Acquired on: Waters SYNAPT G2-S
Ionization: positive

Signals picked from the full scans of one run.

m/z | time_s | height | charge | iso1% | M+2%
891.581 | 638 | 1.3e3 | 1 | 49 | -
434.360 | 638 | 7.3e2 | - | - | -
440.971 | 638 | 5.7e2 | - | - | -
504.439 | 638 | 4.2e2 | - | - | -
468.961 | 638 | 4.0e2 | - | - | -
323.058 | 639 | 4.1e3 | 1 | 21 | -
684.563 | 639 | 2.4e3 | 1 | 32 | -
367.022 | 639 | 8.0e2 | - | - | -
639.613 | 639 | 5.3e2 | - | - | -
361.015 | 639 | 5.2e2 | - | - | -
684.573 | 640 | 5.4e2 | - | - | -
439.194 | 640 | 5.3e2 | - | - | -
149.074 | 640 | 4.3e2 | - | - | -
847.553 | 641 | 1.6e3 | 1 | 40 | 21
640.536 | 641 | 1.5e3 | - | - | -
831.578 | 641 | 6.3e2 | 1 | 54 | -
596.510 | 642 | 1.5e3 | - | - | -
687.198 | 642 | 6.5e2 | - | - | -
803.528 | 643 | 1.8e3 | 1 | 59 | 17
506.317 | 643 | 8.3e2 | - | - | -
911.659 | 643 | 6.0e2 | - | - | -
361.013 | 643 | 4.7e2 | - | - | -
684.203 | 644 | 3.2e3 | 1 | 66 | 56
552.483 | 644 | 1.6e3 | - | - | -
447.405 | 644 | 1.5e3 | - | - | -
382.996 | 644 | 9.4e2 | - | - | -
787.555 | 644 | 8.9e2 | 1 | 60 | -
804.530 | 644 | 8.9e2 | 1 | 36 | -
635.489 | 645 | 3.2e3 | 2 | 76 | -
828.624 | 645 | 1.0e3 | - | - | -
403.377 | 645 | 8.8e2 | - | - | -
636.483 | 645 | 5.9e2 | - | - | -
335.168 | 645 | 5.0e2 | - | - | -
351.141 | 645 | 4.8e2 | - | - | -
455.313 | 647 | 1.5e3 | 1 | 21 | -
471.288 | 647 | 1.2e3 | 1 | 25 | -
489.288 | 647 | 9.7e2 | - | - | -
269.099 | 647 | 7.3e2 | - | - | -
340.085 | 647 | 6.7e2 | - | - | -
717.508 | 647 | 5.9e2 | - | - | -
761.600 | 647 | 5.6e2 | - | - | -
789.637 | 647 | 5.5e2 | - | - | -
813.637 | 647 | 4.8e2 | 1 | 56 | -
814.582 | 647 | 4.6e2 | - | - | -
917.699 | 647 | 4.1e2 | - | - | -
743.528 | 648 | 1.5e3 | 1 | 46 | -
526.431 | 648 | 4.5e2 | - | - | -
605.389 | 648 | 4.0e2 | - | - | -
759.502 | 649 | 2.4e3 | 1 | 46 | 24
360.363 | 649 | 2.2e3 | - | - | -
521.386 | 649 | 8.4e2 | - | - | -
717.473 | 649 | 5.6e2 | - | - | -
721.544 | 649 | 5.2e2 | 1 | 70 | -
793.595 | 649 | 5.0e2 | - | - | -
777.538 | 649 | 4.1e2 | - | - | -
694.547 | 650 | 6.0e3 | - | - | -
699.502 | 650 | 1.8e3 | 1 | 52 | -
716.479 | 650 | 1.1e3 | - | - | -
733.521 | 650 | 5.3e2 | - | - | -
489.281 | 651 | 7.1e2 | - | - | -
677.514 | 651 | 5.4e2 | - | - | -
726.545 | 651 | 3.8e2 | - | - | -
610.184 | 652 | 5.6e3 | 1 | 55 | 42
760.501 | 652 | 7.2e2 | - | - | -
717.563 | 652 | 4.4e2 | - | - | -
357.212 | 653 | 9.0e2 | - | - | -
656.476 | 653 | 6.2e2 | - | - | -
565.565 | 653 | 6.0e2 | - | - | -
703.492 | 653 | 4.6e2 | - | - | -
512.416 | 653 | 4.5e2 | - | - | -
715.476 | 654 | 2.8e3 | - | - | -
695.550 | 654 | 2.4e3 | - | - | -
655.475 | 654 | 1.9e3 | 1 | 43 | -
671.450 | 654 | 1.6e3 | 1 | 50 | 18
884.663 | 654 | 1.2e3 | - | - | -
466.534 | 654 | 9.8e2 | - | - | -
661.467 | 654 | 7.8e2 | - | - | -
355.069 | 654 | 3.9e2 | - | - | -
677.439 | 655 | 1.3e3 | - | - | -
792.670 | 655 | 5.4e2 | 1 | 51 | -
694.634 | 655 | 4.9e2 | - | - | -
588.553 | 655 | 4.6e2 | - | - | -
887.708 | 655 | 4.1e2 | - | - | -
577.448 | 655 | 4.0e2 | - | - | -
656.507 | 655 | 3.8e2 | - | - | -
701.521 | 655 | 3.8e2 | - | - | -
650.519 | 656 | 1.7e3 | 1 | 44 | -
703.452 | 656 | 1.4e3 | - | - | -
522.472 | 656 | 6.6e2 | 1 | 55 | -
687.479 | 656 | 6.6e2 | - | - | -
603.524 | 656 | 5.8e2 | 1 | 46 | -
505.445 | 656 | 5.5e2 | - | - | -
770.569 | 656 | 4.8e2 | - | - | -
776.623 | 656 | 4.6e2 | - | - | -
627.663 | 657 | 1.9e3 | - | - | -
682.518 | 657 | 9.3e2 | - | - | -
561.361 | 657 | 3.9e2 | - | - | -
611.449 | 658 | 9.1e2 | 1 | 46 | -
719.511 | 658 | 5.1e2 | - | - | -
240.233 | 658 | 5.1e2 | - | - | -
700.515 | 658 | 4.8e2 | - | - | -
864.682 | 658 | 4.7e2 | - | - | -
780.701 | 658 | 4.3e2 | - | - | -
840.641 | 659 | 2.5e3 | 1 | 46 | -
587.547 | 659 | 5.9e2 | - | - | -
627.424 | 659 | 5.3e2 | - | - | -
695.594 | 659 | 4.5e2 | - | - | -
626.660 | 660 | 2.9e3 | - | - | -
789.608 | 660 | 4.0e2 | - | - | -
964.765 | 661 | 7.6e2 | 1 | 52 | -
365.136 | 661 | 6.5e2 | - | - | -
539.378 | 661 | 6.4e2 | - | - | -
814.593 | 661 | 6.3e2 | - | - | -
473.311 | 661 | 5.8e2 | - | - | -
787.585 | 661 | 5.3e2 | - | - | -
813.601 | 661 | 5.0e2 | - | - | -
761.565 | 661 | 4.8e2 | - | - | -
570.455 | 661 | 4.3e2 | - | - | -
663.464 | 661 | 4.2e2 | - | - | -
698.595 | 661 | 3.8e2 | - | - | -
664.509 | 663 | 3.2e3 | 2 | 69 | -
323.059 | 663 | 1.6e3 | - | - | -
506.318 | 663 | 7.7e2 | - | - | -
703.549 | 663 | 7.0e2 | - | - | -
488.394 | 663 | 6.8e2 | - | - | -
566.392 | 663 | 6.3e2 | - | - | -
714.585 | 663 | 5.2e2 | 1 | 62 | -
776.543 | 663 | 5.0e2 | - | - | -
747.559 | 663 | 4.8e2 | - | - | -
759.557 | 663 | 4.3e2 | - | - | -
627.431 | 663 | 4.1e2 | - | - | -
790.601 | 663 | 4.0e2 | - | - | -
363.309 | 663 | 3.9e2 | - | - | -
470.332 | 664 | 1.1e3 | - | - | -
720.532 | 664 | 6.9e2 | - | - | -
842.706 | 664 | 5.8e2 | - | - | -
606.470 | 664 | 3.9e2 | - | - | -
577.434 | 664 | 3.8e2 | - | - | -
796.613 | 665 | 2.9e3 | 1 | 54 | 24
505.183 | 665 | 9.9e2 | - | - | -
215.126 | 666 | 5.0e2 | - | - | -
761.576 | 666 | 4.7e2 | - | - | -
797.161 | 667 | 5.6e2 | - | - | -
820.648 | 667 | 5.4e2 | - | - | -
705.498 | 667 | 4.8e2 | - | - | -
485.303 | 668 | 4.3e3 | 1 | 38 | 6
612.556 | 668 | 1.6e3 | 1 | 44 | -
570.462 | 668 | 4.8e2 | - | - | -
700.523 | 668 | 3.8e2 | - | - | -
473.307 | 669 | 6.3e2 | - | - | -
377.327 | 669 | 4.5e2 | - | - | -
752.588 | 670 | 3.7e3 | 1 | 35 | -
469.329 | 670 | 3.7e3 | - | - | -
720.523 | 670 | 6.5e2 | 1 | 73 | -
802.641 | 670 | 4.0e2 | - | - | -
758.221 | 671 | 2.1e3 | 1 | 75 | -
915.679 | 671 | 5.7e2 | 1 | 46 | -
721.525 | 671 | 3.9e2 | - | - | -
698.590 | 672 | 5.3e2 | - | - | -
512.378 | 672 | 5.2e2 | - | - | -
733.518 | 672 | 5.0e2 | - | - | -
776.625 | 672 | 4.8e2 | - | - | -
536.612 | 672 | 4.6e2 | - | - | -
618.569 | 673 | 4.2e2 | - | - | -
771.550 | 673 | 4.2e2 | - | - | -
719.522 | 674 | 1.3e3 | - | - | -
760.221 | 674 | 1.1e3 | 1 | 56 | -
559.518 | 674 | 8.3e2 | - | - | -
537.539 | 674 | 5.6e2 | - | - | -
447.348 | 674 | 4.1e2 | - | - | -
575.492 | 675 | 5.2e2 | - | - | -
658.510 | 675 | 5.0e2 | - | - | -
708.562 | 676 | 3.0e3 | 1 | 35 | -
448.377 | 676 | 1.2e3 | - | - | -
464.352 | 676 | 8.0e2 | - | - | -
734.542 | 676 | 4.5e2 | - | - | -
733.570 | 676 | 3.9e2 | - | - | -
677.474 | 676 | 3.8e2 | - | - | -
780.707 | 677 | 4.7e2 | - | - | -
773.576 | 677 | 4.0e2 | - | - | -
745.538 | 679 | 7.9e2 | - | - | -
801.638 | 679 | 7.5e2 | - | - | -
580.514 | 679 | 7.1e2 | - | - | -
621.361 | 679 | 6.3e2 | - | - | -
870.644 | 679 | 5.7e2 | - | - | -
550.347 | 679 | 5.5e2 | - | - | -
663.465 | 679 | 4.9e2 | - | - | -
863.638 | 679 | 4.3e2 | - | - | -
606.464 | 679 | 4.3e2 | - | - | -
335.125 | 679 | 4.2e2 | - | - | -
351.099 | 679 | 4.1e2 | - | - | -
553.369 | 679 | 3.9e2 | 1 | 58 | -
550.423 | 679 | 3.8e2 | - | - | -
598.629 | 680 | 5.3e3 | 1 | 42 | 11
776.541 | 680 | 5.1e2 | - | - | -
733.537 | 681 | 9.5e2 | 1 | 46 | 27
551.349 | 681 | 4.2e2 | - | - | -
368.425 | 681 | 3.8e2 | - | - | -
614.482 | 682 | 4.6e2 | - | - | -
312.363 | 682 | 4.3e2 | - | - | -
693.530 | 683 | 2.4e3 | 2 | 83 | -
664.536 | 683 | 2.3e3 | 1 | 31 | -
550.342 | 683 | 6.3e2 | - | - | -
957.760 | 683 | 3.8e2 | - | - | -
691.491 | 684 | 9.6e2 | 1 | 57 | -
684.567 | 684 | 3.8e2 | - | - | -
593.418 | 685 | 8.4e3 | 1 | 34 | 16
577.444 | 685 | 3.9e3 | 1 | 31 | 13
621.450 | 685 | 1.1e3 | - | - | -
645.456 | 685 | 6.1e2 | - | - | -
782.607 | 685 | 5.2e2 | - | - | -
675.519 | 685 | 4.5e2 | - | - | -
532.469 | 685 | 4.0e2 | - | - | -
746.549 | 685 | 3.9e2 | - | - | -
952.730 | 685 | 3.9e2 | - | - | -
572.489 | 686 | 2.9e3 | 1 | 37 | -
383.315 | 686 | 1.5e3 | 1 | 39 | -
600.523 | 686 | 5.1e2 | - | - | -
583.403 | 686 | 4.6e2 | - | - | -
700.523 | 686 | 4.2e2 | - | - | -
485.303 | 687 | 3.6e3 | 1 | 30 | 14
469.329 | 687 | 3.4e3 | 1 | 34 | -
517.333 | 687 | 6.1e2 | - | - | -
748.546 | 687 | 5.4e2 | - | - | -
605.474 | 687 | 5.1e2 | - | - | -
644.459 | 688 | 1.4e3 | - | - | -
621.362 | 688 | 5.9e2 | - | - | -
771.561 | 688 | 5.2e2 | - | - | -
600.516 | 688 | 4.3e2 | - | - | -
537.486 | 688 | 4.0e2 | - | - | -
700.569 | 689 | 7.9e2 | 1 | 39 | -
577.340 | 689 | 5.2e2 | - | - | -
499.319 | 689 | 5.2e2 | - | - | -
891.667 | 689 | 4.6e2 | - | - | -
734.527 | 689 | 4.3e2 | - | - | -
557.414 | 689 | 4.0e2 | - | - | -
865.679 | 689 | 4.0e2 | - | - | -
721.503 | 690 | 1.2e3 | 1 | 31 | -
551.327 | 690 | 9.5e2 | - | - | -
708.509 | 690 | 8.9e2 | - | - | -
722.505 | 690 | 7.1e2 | - | - | -
681.481 | 690 | 6.7e2 | - | - | -
706.509 | 690 | 6.6e2 | - | - | -
680.487 | 690 | 5.3e2 | - | - | -
561.362 | 690 | 4.3e2 | - | - | -
732.501 | 692 | 1.8e3 | 1 | 20 | -
620.508 | 692 | 1.7e3 | - | - | -
607.391 | 692 | 1.6e3 | 1 | 59 | -
731.491 | 692 | 1.5e3 | - | - | -
721.509 | 692 | 1.2e3 | 1 | 30 | -
495.265 | 692 | 1.1e3 | - | - | -
782.593 | 692 | 7.5e2 | - | - | -
462.290 | 692 | 5.8e2 | 1 | 36 | -
671.456 | 692 | 4.4e2 | - | - | -
761.586 | 692 | 3.9e2 | - | - | -
736.543 | 693 | 5.5e2 | - | - | -
217.105 | 693 | 4.9e2 | - | - | -
551.337 | 693 | 4.3e2 | - | - | -
872.748 | 693 | 3.9e2 | - | - | -
705.508 | 694 | 1.1e3 | - | - | -
542.565 | 694 | 7.1e2 | - | - | -
776.536 | 694 | 6.9e2 | 1 | 29 | -
402.358 | 694 | 5.0e2 | - | - | -
476.407 | 694 | 4.3e2 | - | - | -
236.168 | 694 | 3.8e2 | - | - | -
827.653 | 695 | 5.6e2 | - | - | -
689.532 | 695 | 5.4e2 | - | - | -
839.658 | 695 | 5.2e2 | - | - | -
870.740 | 695 | 4.5e2 | - | - | -
649.484 | 695 | 4.1e2 | - | - | -
483.342 | 695 | 4.0e2 | - | - | -
813.638 | 695 | 3.8e2 | - | - | -
684.577 | 696 | 4.4e2 | - | - | -
770.568 | 696 | 4.1e2 | - | - | -
964.773 | 696 | 3.8e2 | - | - | -
583.406 | 697 | 4.1e2 | - | - | -
704.552 | 697 | 4.0e2 | - | - | -
863.631 | 697 | 4.0e2 | - | - | -
638.489 | 698 | 5.1e2 | - | - | -
910.716 | 698 | 4.6e2 | - | - | -
686.556 | 698 | 3.9e2 | - | - | -
672.529 | 698 | 3.9e2 | - | - | -
478.366 | 699 | 4.9e2 | - | - | -
694.553 | 699 | 4.5e2 | - | - | -
1019.774 | 700 | 8.4e3 | 1 | 62 | 18
327.253 | 700 | 6.0e3 | 1 | 22 | -
1035.748 | 700 | 5.1e3 | 1 | 60 | 27
672.541 | 700 | 3.9e2 | - | - | -
682.510 | 701 | 7.8e2 | - | - | -
747.560 | 701 | 6.9e2 | 1 | 67 | -
734.542 | 701 | 5.9e2 | - | - | -
787.617 | 701 | 5.5e2 | - | - | -
230.139 | 701 | 4.3e2 | - | - | -
917.695 | 701 | 4.2e2 | - | - | -
939.687 | 701 | 3.8e2 | - | - | -
682.515 | 702 | 5.2e2 | - | - | -
638.555 | 702 | 4.2e2 | - | - | -
621.457 | 702 | 4.1e2 | - | - | -
715.484 | 702 | 4.0e2 | - | - | -
839.287 | 702 | 3.9e2 | - | - | -
677.483 | 704 | 5.0e2 | - | - | -
173.081 | 704 | 4.3e2 | - | - | -
539.386 | 704 | 4.1e2 | - | - | -
435.199 | 704 | 4.1e2 | - | - | -
339.054 | 704 | 4.0e2 | - | - | -
827.629 | 705 | 6.9e2 | - | - | -
994.743 | 705 | 4.3e2 | - | - | -
527.346 | 705 | 4.0e2 | - | - | -
722.550 | 706 | 2.1e3 | 1 | 51 | -
920.732 | 706 | 6.9e2 | - | - | -
745.544 | 706 | 4.5e2 | - | - | -
533.310 | 708 | 7.6e2 | - | - | -
814.589 | 708 | 6.7e2 | - | - | -
920.743 | 708 | 6.4e2 | 1 | 72 | -
706.503 | 708 | 4.3e2 | - | - | -
723.052 | 709 | 1.5e3 | 1 | 24 | -
689.471 | 709 | 6.0e2 | - | - | -
733.572 | 709 | 4.7e2 | - | - | -
430.389 | 710 | 6.7e2 | - | - | -
764.560 | 710 | 4.1e2 | - | - | -
570.453 | 710 | 4.0e2 | - | - | -
379.196 | 710 | 4.0e2 | - | - | -
556.441 | 710 | 3.9e2 | - | - | -
594.457 | 710 | 3.9e2 | - | - | -
441.298 | 711 | 1.5e3 | - | - | -
645.462 | 711 | 9.7e2 | - | - | -
485.303 | 711 | 8.6e2 | - | - | -
621.361 | 711 | 6.6e2 | - | - | -
908.699 | 711 | 5.8e2 | - | - | -
745.534 | 711 | 5.0e2 | - | - | -
827.656 | 711 | 5.0e2 | - | - | -
351.100 | 711 | 4.4e2 | - | - | -
840.655 | 711 | 4.4e2 | - | - | -
775.589 | 711 | 4.3e2 | - | - | -
462.294 | 711 | 4.1e2 | - | - | -
892.675 | 711 | 4.0e2 | - | - | -
627.430 | 711 | 3.9e2 | - | - | -
950.710 | 712 | 6.6e2 | - | - | -
550.415 | 712 | 4.4e2 | - | - | -
694.540 | 712 | 4.2e2 | - | - | -
638.394 | 712 | 3.9e2 | - | - | -
747.552 | 713 | 7.0e2 | - | - | -
733.527 | 713 | 6.9e2 | - | - | -
746.551 | 713 | 5.4e2 | - | - | -
866.687 | 713 | 5.1e2 | 1 | 62 | -
906.688 | 714 | 8.4e2 | 1 | 55 | -
733.510 | 714 | 6.0e2 | - | - | -
539.365 | 716 | 7.6e2 | - | - | -
731.578 | 716 | 5.1e2 | - | - | -
951.717 | 716 | 4.4e2 | - | - | -
887.710 | 716 | 4.1e2 | - | - | -
702.529 | 716 | 3.8e2 | - | - | -
395.168 | 717 | 7.3e2 | - | - | -
683.510 | 717 | 5.5e2 | - | - | -
722.556 | 717 | 5.3e2 | - | - | -
863.661 | 718 | 4.9e2 | - | - | -
760.550 | 718 | 4.4e2 | - | - | -
313.185 | 718 | 4.3e2 | - | - | -
917.702 | 718 | 4.0e2 | - | - | -
664.506 | 719 | 3.9e2 | - | - | -
469.329 | 720 | 7.3e2 | - | - | -
789.637 | 720 | 5.8e2 | - | - | -
705.500 | 720 | 5.3e2 | - | - | -
921.746 | 720 | 4.7e2 | - | - | -
665.387 | 720 | 4.7e2 | - | - | -
862.661 | 721 | 1.1e3 | - | - | -
557.409 | 721 | 4.6e2 | - | - | -
418.265 | 721 | 4.6e2 | - | - | -
689.486 | 722 | 8.2e2 | 1 | 31 | -
819.639 | 722 | 6.3e2 | - | - | -
957.749 | 722 | 4.8e2 | 1 | 51 | -
561.360 | 722 | 4.2e2 | - | - | -
694.555 | 722 | 4.2e2 | - | - | -
777.539 | 722 | 4.1e2 | - | - | -
665.392 | 723 | 4.1e2 | 1 | 56 | -
827.656 | 723 | 4.1e2 | - | - | -
788.625 | 723 | 3.8e2 | 1 | 58 | -
230.248 | 724 | 1.3e3 | - | - | -
393.298 | 724 | 4.8e2 | - | - | -
512.412 | 724 | 4.6e2 | - | - | -
709.413 | 724 | 4.6e2 | - | - | -
172.095 | 724 | 3.9e2 | - | - | -
442.300 | 725 | 4.0e2 | - | - | -
822.663 | 725 | 3.9e2 | - | - | -
816.600 | 725 | 3.9e2 | - | - | -
818.635 | 726 | 8.2e2 | - | - | -
726.540 | 726 | 6.2e2 | 1 | 73 | -
549.415 | 728 | 1.0e3 | - | - | -
327.253 | 728 | 8.2e2 | - | - | -
774.602 | 728 | 7.7e2 | - | - | -
827.645 | 728 | 6.6e2 | - | - | -
522.383 | 728 | 6.6e2 | - | - | -
801.634 | 728 | 6.6e2 | 1 | 74 | -
752.571 | 728 | 6.1e2 | - | - | -
775.617 | 728 | 5.9e2 | - | - | -
583.405 | 728 | 5.3e2 | - | - | -
806.722 | 728 | 5.1e2 | - | - | -
621.452 | 728 | 4.9e2 | - | - | -
517.429 | 728 | 4.3e2 | - | - | -
539.355 | 728 | 4.2e2 | - | - | -
